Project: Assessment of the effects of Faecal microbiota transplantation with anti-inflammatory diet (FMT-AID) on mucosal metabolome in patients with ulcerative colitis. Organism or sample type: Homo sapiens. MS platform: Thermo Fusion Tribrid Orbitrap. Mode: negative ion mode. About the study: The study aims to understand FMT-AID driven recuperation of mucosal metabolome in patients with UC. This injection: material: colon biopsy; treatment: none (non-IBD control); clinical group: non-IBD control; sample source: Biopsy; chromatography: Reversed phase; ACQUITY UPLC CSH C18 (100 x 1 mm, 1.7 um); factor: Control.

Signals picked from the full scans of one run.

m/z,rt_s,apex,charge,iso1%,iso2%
115.9347,729,1.6e4,-,-,-
240.0751,729,1.6e4,-,-,-
142.9289,729,1.6e4,-,-,-
247.0647,729,1.2e4,-,-,-
240.9289,729,1.1e4,-,-,-
314.8740,729,1.0e4,-,-,-
266.6065,729,1.0e4,-,-,-
336.8560,729,8.6e3,-,-,-
308.9163,729,8.5e3,-,-,-
282.2522,729,7.3e3,-,-,-
267.0440,731,6.2e4,-,-,-
300.9023,731,4.0e4,-,-,-
233.0573,731,3.0e4,-,-,-
259.9339,731,2.0e4,-,-,-
258.0205,731,1.8e4,-,-,-
136.8944,731,1.7e4,-,-,-
266.0532,731,1.4e4,-,-,-
452.9229,731,1.3e4,-,-,-
115.9070,731,1.3e4,-,-,-
254.0544,731,1.2e4,-,-,-
370.8868,731,1.2e4,-,-,-
430.8604,731,1.0e4,-,-,-
203.9949,731,1.0e4,-,-,-
240.0807,731,1.0e4,-,-,-
164.0716,731,9.7e3,-,-,-
250.8876,731,8.7e3,-,-,-
164.9985,731,8.3e3,-,-,-
442.8940,731,8.3e3,-,-,-
231.0516,733,6.5e4,2,21,-
232.9148,733,5.6e4,-,-,-
514.8935,733,2.6e4,-,-,-
207.9676,733,1.9e4,-,-,-
284.8778,733,1.6e4,-,-,-
302.8994,733,1.5e4,-,-,-
188.9028,733,1.4e4,-,-,-
182.9000,733,1.3e4,-,-,-
394.8917,733,1.3e4,-,-,-
202.9610,733,1.3e4,-,-,-
251.0309,733,1.2e4,-,-,-
396.8771,733,1.1e4,-,-,-
362.8729,733,1.0e4,-,-,-
314.0553,733,9.8e3,-,-,-
124.8945,733,8.8e3,-,-,-
202.9970,735,1.0e5,-,-,-
140.9859,735,9.7e4,-,-,-
152.9784,735,8.8e4,-,-,-
384.9355,735,3.2e4,-,-,-
266.0180,735,2.3e4,-,-,-
204.9566,735,2.1e4,-,-,-
236.0255,735,1.2e4,-,-,-
644.8517,735,1.1e4,-,-,-
482.8775,735,7.4e3,-,-,-
566.8354,735,7.3e3,-,-,-
197.0222,735,6.6e3,-,-,-
215.9218,736,7.5e4,-,-,-
228.9603,736,3.6e4,-,-,-
150.9828,736,2.3e4,-,-,-
280.9381,736,1.8e4,-,-,-
374.9066,736,1.3e4,-,-,-
282.0291,736,9.3e3,-,-,-
174.0020,736,8.2e3,-,-,-
111.0086,736,8.2e3,-,-,-
256.9553,738,6.0e4,-,-,-
91.0131,738,3.9e4,-,-,-
238.9318,738,3.5e4,-,-,-
306.9192,738,2.6e4,-,-,-
296.8905,738,8.2e3,-,-,-
185.9112,740,2.0e4,-,-,-
170.9442,740,1.4e4,-,-,-
216.9220,740,1.3e4,-,-,-
349.9068,740,1.1e4,-,-,-
259.0102,740,8.9e3,-,-,-
235.8582,740,8.3e3,-,-,-
115.9236,740,8.0e3,-,-,-
177.9030,740,7.7e3,-,-,-
306.9377,742,1.8e4,-,-,-
253.9188,742,1.4e4,-,-,-
195.9533,742,1.1e4,-,-,-
112.9880,742,1.1e4,-,-,-
540.6462,742,9.5e3,-,-,-
331.8463,742,8.9e3,-,-,-
178.9631,742,8.9e3,-,-,-
323.0288,743,1.5e4,-,-,-
346.0560,743,1.2e4,-,-,-
233.8611,743,1.2e4,-,-,-
339.8780,743,1.1e4,-,-,-
289.8955,743,7.6e3,-,-,-
110.9851,743,7.3e3,-,-,-
219.9516,745,2.3e4,-,-,-
91.0064,745,1.7e4,-,-,-
136.9644,745,1.5e4,-,-,-
201.9061,745,1.0e4,-,-,-
131.9513,745,8.8e3,-,-,-
162.9339,747,9.1e3,-,-,-
223.9511,747,6.2e3,-,-,-
119.9468,749,7.2e4,-,-,-
104.9537,749,6.2e4,-,-,-
138.9800,749,3.6e4,-,-,-
322.1145,749,2.3e4,-,-,-
222.9503,749,1.8e4,-,-,-
213.9151,749,1.8e4,-,-,-
94.9249,749,1.6e4,-,-,-
342.0598,749,1.6e4,-,-,-
351.9050,749,1.3e4,-,-,-
126.8809,749,9.6e3,-,-,-
241.0120,749,8.9e3,-,-,-
136.8629,751,1.7e4,-,-,-
271.9294,751,1.5e4,-,-,-
329.8492,751,1.4e4,-,-,-
279.8667,751,1.4e4,-,-,-
257.0069,751,1.1e4,-,-,-
438.5667,751,9.6e3,-,-,-
140.0117,751,8.8e3,-,-,-
168.9907,751,8.5e3,-,-,-
211.9180,752,5.1e4,-,-,-
119.9074,752,3.3e4,-,-,-
201.8892,752,2.7e4,-,-,-
121.9439,752,2.6e4,-,-,-
203.8863,752,1.7e4,-,-,-
281.8636,752,1.2e4,-,-,-
127.8701,752,1.1e4,-,-,-
114.0559,752,9.1e3,-,-,-
157.8629,752,6.8e3,-,-,-
166.9243,754,5.2e4,-,-,-
177.9569,754,2.8e4,-,-,-
92.9278,754,2.4e4,-,-,-
289.9342,754,1.8e4,-,-,-
299.9244,754,9.9e3,-,-,-
136.9322,754,8.9e3,-,-,-
316.5318,754,8.7e3,-,-,-
174.8871,756,2.3e4,-,-,-
193.9519,756,2.3e4,-,-,-
180.8996,756,2.1e4,-,-,-
165.8943,756,1.6e4,-,-,-
213.8798,756,1.1e4,-,-,-
155.0712,756,7.7e3,-,-,-
99.0450,756,7.1e3,-,-,-
173.8289,756,7.0e3,-,-,-
267.8481,758,4.9e4,-,-,-
547.9574,758,2.1e4,-,-,-
209.8338,758,1.4e4,-,-,-
324.5293,758,1.3e4,-,-,-
304.5262,758,1.0e4,-,-,-
297.9008,758,7.4e3,-,-,-
132.9000,758,7.4e3,-,-,-
112.0402,758,6.7e3,-,-,-
132.8677,759,8.6e4,-,-,-
255.8222,759,7.3e4,-,-,-
91.0130,759,3.8e4,-,-,-
136.8916,759,3.8e4,-,-,-
315.8334,759,3.2e4,-,-,-
261.9395,759,8.8e3,-,-,-
265.8510,761,7.1e4,-,-,-
257.8193,761,6.5e4,-,-,-
219.8454,761,5.9e4,-,-,-
167.8366,761,5.0e4,-,-,-
163.8973,761,4.9e4,-,-,-
169.8335,761,3.8e4,-,-,-
134.8659,761,2.9e4,-,-,-
259.8163,761,2.2e4,-,-,-
170.8708,761,1.5e4,-,-,-
171.8319,761,1.5e4,-,-,-
271.8350,761,9.6e3,-,-,-
269.8379,761,9.2e3,-,-,-
223.8395,761,8.0e3,-,-,-
207.8368,763,4.4e4,-,-,-
205.8397,763,4.3e4,-,-,-
317.8305,763,2.4e4,-,-,-
325.5372,763,1.5e4,-,-,-
154.8984,763,1.4e4,-,-,-
135.8946,763,1.4e4,-,-,-
197.8079,763,1.2e4,-,-,-
226.9963,763,9.8e3,-,-,-
174.9604,763,9.4e3,-,-,-
96.9610,763,7.2e3,-,-,-
182.0458,763,6.7e3,-,-,-
324.0372,763,6.3e3,-,-,-
221.8425,765,4.3e4,-,-,-
162.8390,765,2.9e4,-,-,-
136.8630,765,2.3e4,-,-,-
125.8730,765,1.8e4,-,-,-
121.9045,765,1.1e4,-,-,-
171.8309,765,9.5e3,-,-,-
155.8655,765,9.2e3,-,-,-
293.1759,765,8.0e3,-,-,-
85.0293,765,5.5e3,-,-,-
134.8647,767,4.6e4,-,-,-
153.8685,767,1.6e4,-,-,-
187.8738,767,1.3e4,-,-,-
89.0149,767,1.1e4,-,-,-
164.8361,767,1.0e4,-,-,-
222.9477,767,9.7e3,-,-,-
219.8627,767,8.2e3,-,-,-
174.9300,767,7.4e3,-,-,-
211.0612,767,6.6e3,-,-,-
217.8656,768,3.8e4,-,-,-
172.8678,768,1.1e4,-,-,-
146.9829,768,1.0e4,-,-,-
305.0182,768,8.3e3,-,-,-
221.0104,768,8.2e3,-,-,-
